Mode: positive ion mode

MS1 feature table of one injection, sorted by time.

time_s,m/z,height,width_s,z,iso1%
1045,492.431,1.3e2,7,-,-
1045,619.579,1.1e2,8,-,-
1045,397.340,1.0e2,7,-,-
1045,533.361,9.5e1,8,-,-
1045,436.369,8.6e1,18,-,-
1045,909.660,7.9e1,4,-,-
1045,338.339,7.2e1,9,-,-
1045,674.492,5.2e1,3,-,-
1045,349.286,4.6e1,6,-,-
1046,613.514,1.4e2,9,-,-
1046,593.564,1.3e2,3,-,-
1046,599.510,1.3e2,3,-,-
1046,712.612,1.1e2,8,-,-
1046,457.348,8.7e1,9,-,-
1046,905.704,8.5e1,6,-,-
1046,713.600,8.4e1,5,-,-
1046,717.553,7.8e1,13,-,-
1046,760.575,7.3e1,8,-,-
1046,472.367,6.6e1,6,-,-
1046,322.292,5.0e1,5,-,-
1046,918.711,4.3e1,4,-,-
1046,860.660,1.5e2,6,1,66
1046,494.442,1.2e2,3,-,-
1046,701.576,1.1e2,6,-,-
1046,383.327,7.3e1,18,-,-
1046,369.313,5.2e1,3,-,-
1046,679.677,5.1e1,4,-,-
1046,611.178,4.1e1,3,-,-
1047,518.445,1.3e2,14,-,-
1047,490.415,1.1e2,6,-,-
1047,723.599,6.9e1,4,-,-
1047,444.337,5.1e1,5,-,-
1047,506.439,1.4e2,12,-,-
1047,541.446,1.4e2,12,-,-
1047,662.633,1.3e2,3,-,-
1047,664.649,1.2e2,6,-,-
1047,380.323,8.4e1,7,-,-
1047,651.527,8.3e1,3,-,-
1047,399.300,7.3e1,6,-,-
1047,418.319,5.2e1,4,-,-
1047,635.433,5.1e1,5,-,-
1047,831.643,4.7e1,5,-,-
1048,625.527,1.3e2,12,-,-
1048,689.545,1.1e2,4,-,-
1048,525.400,9.3e1,3,-,-
1048,821.588,8.3e1,9,-,-
1048,786.633,7.7e1,6,1,69
1048,758.593,6.5e1,13,-,-
1048,738.629,5.5e1,4,-,-
1048,906.731,4.5e1,5,-,-
1048,423.348,1.2e2,14,-,-
1048,610.616,1.1e2,3,-,-
1048,539.432,9.3e1,5,-,-
1048,498.497,6.1e1,8,-,-
1048,830.658,5.7e1,5,-,-
1048,371.266,4.9e1,4,-,-
1048,215.123,3.7e1,4,-,-
1049,703.543,1.1e2,3,-,-
1049,726.615,1.1e2,7,-,-
1049,716.565,1.0e2,8,-,-
1049,409.342,9.5e1,5,-,-
1049,666.666,8.4e1,8,-,-
1049,732.558,7.7e1,3,-,-
1049,730.578,7.3e1,4,-,-
1049,706.696,6.3e1,5,-,-
1049,822.614,6.3e1,4,-,-
1049,788.606,5.9e1,11,-,-
1049,569.579,4.8e1,7,-,-
1049,555.464,1.2e2,4,-,-
1049,540.441,1.1e2,10,-,-
1049,635.602,1.1e2,4,-,-
1049,777.559,1.1e2,4,-,-
1049,673.576,1.1e2,6,-,-
1049,742.610,1.0e2,6,-,-
1049,711.581,8.6e1,4,-,-
1049,514.417,6.7e1,4,-,-
1049,774.604,6.7e1,6,-,-
1049,786.621,6.4e1,7,-,-
1049,291.249,5.0e1,11,-,-
1050,508.465,1.5e2,5,-,-
1050,545.457,1.5e2,10,-,-
1050,653.543,1.0e2,13,-,-
1050,516.422,9.9e1,7,-,-
1050,420.333,8.4e1,14,-,-
1050,497.470,8.2e1,8,-,-
1050,693.504,7.0e1,4,-,-
1050,702.673,6.8e1,7,-,-
1050,749.535,6.7e1,5,-,-
1050,530.438,1.3e2,15,-,-
1050,443.332,1.3e2,7,-,-
1050,518.433,1.3e2,3,-,-
1050,476.399,1.1e2,12,-,-
1050,568.477,1.1e2,8,-,-
1050,714.598,1.0e2,7,-,-
1050,102.089,9.5e1,37,-,-
1050,497.386,8.5e1,4,-,-
1050,744.572,8.1e1,14,-,-
1050,818.642,5.5e1,5,-,-
1050,625.641,5.5e1,4,-,-
1050,542.547,4.4e1,4,-,-
1050,458.346,4.3e1,3,-,-
1051,583.472,1.4e2,5,-,-
1051,733.560,1.3e2,14,-,-
1051,409.349,9.4e1,3,-,-
1051,568.459,9.0e1,4,-,-
1051,639.641,5.1e1,3,-,-
1051,612.526,1.5e2,13,-,-
1051,699.214,1.5e2,12,-,-
1051,760.214,1.4e2,12,1,55
1051,689.523,1.2e2,4,-,-
1051,705.513,7.7e1,4,-,-
1051,663.638,7.6e1,4,-,-
1051,772.226,7.0e1,12,-,-
1052,686.579,1.5e2,4,-,-
1052,610.607,1.3e2,3,-,-
1052,335.274,1.2e2,18,-,-
1052,555.446,1.1e2,8,-,-
1052,690.673,8.2e1,6,-,-
1052,448.371,7.7e1,6,-,-
1052,555.558,5.4e1,5,-,-
1052,774.231,4.9e1,12,-,-
1052,659.546,1.5e2,6,-,-
1052,668.583,1.5e2,9,-,-
1052,588.526,1.3e2,4,-,-
1052,584.472,1.3e2,10,-,-
1052,480.423,1.3e2,14,-,-
1052,633.571,1.3e2,5,-,-
1052,712.618,1.2e2,6,-,-
1052,740.625,9.8e1,5,-,-
1052,649.627,8.6e1,6,-,-
1052,658.621,8.2e1,4,-,-
1052,690.518,6.7e1,6,-,-
1052,773.237,5.8e1,9,-,-
1052,570.584,5.0e1,3,-,-
1052,368.296,4.9e1,4,-,-
1052,456.426,4.7e1,6,-,-
1053,506.446,1.5e2,5,-,-
1053,700.211,1.2e2,13,1,42
1053,666.543,6.2e1,5,-,-
1053,719.540,5.8e1,9,-,-
1053,377.308,4.7e1,4,-,-
1053,670.578,1.3e2,6,-,-
1053,655.548,1.2e2,22,-,-
1053,397.335,9.8e1,4,-,-
1053,644.489,7.0e1,4,-,-
1053,625.630,5.8e1,3,-,-
1053,406.317,4.8e1,6,-,-
1054,532.462,1.4e2,10,-,-
1054,481.431,1.3e2,6,-,-
1054,654.559,1.2e2,4,-,-
1054,462.379,1.0e2,11,-,-
1054,500.405,9.6e1,9,-,-
1054,732.589,8.3e1,5,-,-
1054,457.339,7.2e1,5,-,-
1054,599.499,1.4e2,10,-,-
1054,652.651,9.8e1,5,-,-
1054,623.622,9.5e1,4,-,-
1054,745.574,6.2e1,4,-,-
1055,659.555,1.4e2,4,-,-
1055,546.482,1.3e2,5,-,-
1055,480.429,1.2e2,5,-,-
1055,544.449,1.2e2,7,-,-
1055,568.573,1.2e2,5,-,-
1055,567.461,1.1e2,4,-,-
1055,703.552,1.1e2,4,-,-
1055,474.373,8.9e1,13,-,-
1055,630.483,6.7e1,5,-,-
1055,338.337,6.7e1,9,-,-
1055,704.681,6.4e1,4,-,-
1055,651.661,5.7e1,6,-,-
1055,464.406,1.3e2,5,-,-
1055,643.535,1.0e2,9,-,-
1055,674.645,1.0e2,4,-,-
1055,692.693,8.6e1,6,-,-
1055,537.403,6.1e1,4,-,-
1055,482.825,5.6e1,12,-,-
1056,510.480,1.5e2,8,-,-
1056,613.506,1.4e2,11,-,-
1056,662.637,1.3e2,5,-,-
1056,313.231,9.6e1,19,-,-
1056,512.507,8.7e1,31,-,-
1056,446.327,7.7e1,3,-,-
1056,637.640,6.7e1,6,-,-
1056,427.381,6.0e1,6,-,-
1056,610.616,1.3e2,7,-,-
1056,273.163,1.3e2,44,-,-
1056,639.531,1.2e2,3,-,-
1056,385.289,6.5e1,3,-,-
1056,704.695,6.1e1,5,-,-
1056,145.985,5.4e1,4,-,-
1056,664.474,5.3e1,5,-,-
1056,761.210,4.6e1,6,-,-
1056,398.348,4.3e1,2,-,-
1057,520.463,1.5e2,16,-,-
1057,478.422,1.3e2,5,-,-
1057,533.362,1.1e2,9,-,-
1057,645.498,9.6e1,3,-,-
1057,371.274,7.9e1,4,-,-
1057,444.335,6.3e1,13,-,-
1057,683.572,9.4e1,8,-,-
